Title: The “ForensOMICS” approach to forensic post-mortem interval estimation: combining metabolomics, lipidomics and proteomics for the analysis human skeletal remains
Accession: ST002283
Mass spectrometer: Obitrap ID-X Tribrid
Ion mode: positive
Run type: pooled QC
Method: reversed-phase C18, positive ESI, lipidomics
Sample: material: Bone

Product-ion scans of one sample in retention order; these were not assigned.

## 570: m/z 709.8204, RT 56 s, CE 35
89.060 100
133.086 64
169.795 27
227.201 30
304.103 31
496.272 57
608.401 40
657.583 31
664.459 74

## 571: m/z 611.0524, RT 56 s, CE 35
81.041 76
89.059 100
136.094 90
575.386 79

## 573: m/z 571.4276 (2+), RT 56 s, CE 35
133.085 81
134.089 27
164.920 25
173.458 100
177.112 47
232.908 30
290.455 21
300.895 28
366.226 18
438.877 20
450.679 18
474.637 16
555.436 64
573.361 17
579.265 19
757.996 26
868.476 17
875.252 21

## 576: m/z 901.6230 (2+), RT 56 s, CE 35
163.202 6
172.720 5
173.459 100
173.860 5
177.128 8
177.618 5
182.909 5
199.687 5
310.331 6
328.185 5
343.469 6
603.532 29
624.949 6
1037.409 6
1140.217 6
1287.096 7
1439.271 7
1733.014 7

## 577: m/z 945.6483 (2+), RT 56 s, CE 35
160.224 14
173.459 100
272.559 14
301.167 15
392.217 16
1474.386 18
1574.637 17

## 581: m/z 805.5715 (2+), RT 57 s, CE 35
170.083 18
173.456 83
173.465 100
180.190 18
243.431 20
255.477 21
262.340 21
281.593 21
390.037 21
755.046 22
1155.414 25
1472.635 28

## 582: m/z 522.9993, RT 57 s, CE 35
89.059 100
99.892 45
113.918 37
133.086 72
175.177 35
254.064 43
478.724 41
486.327 43

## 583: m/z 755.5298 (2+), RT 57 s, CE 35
128.291 11
133.086 15
139.477 11
147.343 19
147.353 39
147.363 40
147.374 17
147.383 15
148.426 12
149.792 11
150.703 11
173.462 100
195.075 13
260.655 17
274.427 14
331.879 14
371.372 14
757.460 17

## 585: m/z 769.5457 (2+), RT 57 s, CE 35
133.086 54
173.461 100
177.112 26
221.138 9
243.362 8
247.182 7
306.814 7
309.188 8
341.342 9
361.548 9
370.370 7
701.997 8
739.723 10
761.030 10
761.538 8
769.545 13
825.602 8
1304.181 9

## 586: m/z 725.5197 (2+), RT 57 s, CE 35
130.629 7
133.085 29
137.622 6
148.225 6
152.930 6
173.462 100
177.112 10
178.916 7
251.507 9
254.957 8
263.390 9
298.055 11
377.731 8
426.696 8
908.799 9
930.805 8
983.652 9
1220.681 10

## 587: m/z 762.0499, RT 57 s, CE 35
85.078 30
87.044 67
89.059 93
99.923 31
133.086 97
177.112 100
186.961 54
205.802 47
371.010 57

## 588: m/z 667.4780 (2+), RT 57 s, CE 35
121.465 10
124.969 13
133.085 69
134.020 10
135.892 11
151.866 12
173.457 100
173.467 39
177.111 37
177.488 15
188.681 15
242.064 15
344.931 14
695.550 17
740.190 17
791.453 17
897.060 19

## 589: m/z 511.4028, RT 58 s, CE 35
88.114 47
89.059 80
130.914 43
133.085 63
164.920 95
283.175 100
295.794 55
306.852 78
466.380 72
497.678 46

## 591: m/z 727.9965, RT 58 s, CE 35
89.060 97
104.909 49
133.086 100
163.212 57
183.159 53
215.788 64
455.094 56
463.772 58
606.410 50
612.401 50

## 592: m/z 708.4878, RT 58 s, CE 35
89.060 27
124.939 15
133.086 13
158.007 14
188.023 14
224.242 15
227.202 20
277.217 14
327.081 14
338.863 13
383.142 26
439.206 30
495.269 67
546.656 12
551.331 22
607.395 45
663.457 38
708.498 100

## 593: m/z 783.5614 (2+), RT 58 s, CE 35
139.112 11
162.176 11
173.458 100
173.467 28
183.013 12
198.103 13
218.950 14
247.028 13
261.377 14
272.427 15
283.005 16
604.201 15
729.012 16
749.741 15
1042.018 19
1079.345 19
1439.636 17
1443.872 19

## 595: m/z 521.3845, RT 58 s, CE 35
74.997 42
77.887 46
89.059 72
133.086 62
139.932 45
144.175 49
164.920 100
268.129 43
274.132 46
312.140 51
332.228 41
452.818 50

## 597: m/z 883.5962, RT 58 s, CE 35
97.854 26
102.987 27
108.109 34
112.089 35
120.897 37
163.867 46
175.084 45
380.821 60
586.779 50
626.648 54
703.750 63
883.591 100

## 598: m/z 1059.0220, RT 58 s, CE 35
122.045 70
134.155 72
151.996 81
181.213 80
182.037 76
188.232 75
205.973 100
309.018 89
312.811 85

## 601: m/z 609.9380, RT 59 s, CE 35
78.059 73
93.035 90
124.130 79
279.996 81
372.342 90
419.492 86
459.906 85
586.377 100

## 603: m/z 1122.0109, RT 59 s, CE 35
149.123 89
151.954 78
154.999 81
220.011 86
244.849 93
315.080 90
403.764 100

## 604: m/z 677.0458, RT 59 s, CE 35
96.983 72
133.152 68
142.965 64
179.167 69
212.103 80
237.170 100
426.781 74
654.346 76

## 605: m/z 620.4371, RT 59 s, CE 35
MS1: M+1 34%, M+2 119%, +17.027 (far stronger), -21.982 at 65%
89.059 47
96.895 13
115.876 14
121.065 18
133.085 23
192.955 13
233.190 20
243.947 15
257.212 12
277.217 30
365.926 14
374.200 15
409.446 12
526.968 16
567.879 13
603.407 36
620.440 100

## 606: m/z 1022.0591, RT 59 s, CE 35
106.080 54
158.143 89
245.803 100
325.678 85
414.781 79
427.966 91
568.775 95
645.487 89
734.868 94
781.486 88

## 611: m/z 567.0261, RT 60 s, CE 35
89.059 94
129.165 51
164.920 100
180.976 50
293.236 48
294.877 59
362.864 57

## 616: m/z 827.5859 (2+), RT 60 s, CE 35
162.691 6
173.459 100
187.132 6
191.189 6
224.831 6
263.666 6
268.466 6
287.461 6
381.920 8
618.661 8
1099.955 8

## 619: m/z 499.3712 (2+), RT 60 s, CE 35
133.086 20
147.341 18
147.350 23
147.360 40
147.370 23
147.380 11
173.462 100
173.949 13
226.656 15
240.913 15
256.380 13
294.879 21
395.531 15
402.564 12
480.715 12
658.127 14
943.885 15
987.832 17

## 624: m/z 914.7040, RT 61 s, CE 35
135.045 68
143.045 69
175.793 94
245.153 74
358.383 82
494.783 90
532.300 100
559.305 97
573.066 95
760.973 95
832.276 94

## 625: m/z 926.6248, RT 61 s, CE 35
108.947 30
118.943 31
119.127 29
128.068 33
136.979 39
137.061 41
143.083 34
259.731 45
347.153 41
385.241 48
411.942 52
492.892 45
874.776 50
926.638 100

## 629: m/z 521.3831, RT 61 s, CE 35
82.083 43
89.060 100
90.888 40
105.069 61
112.930 47
143.014 47
164.920 68
242.829 49
285.932 44
454.663 48
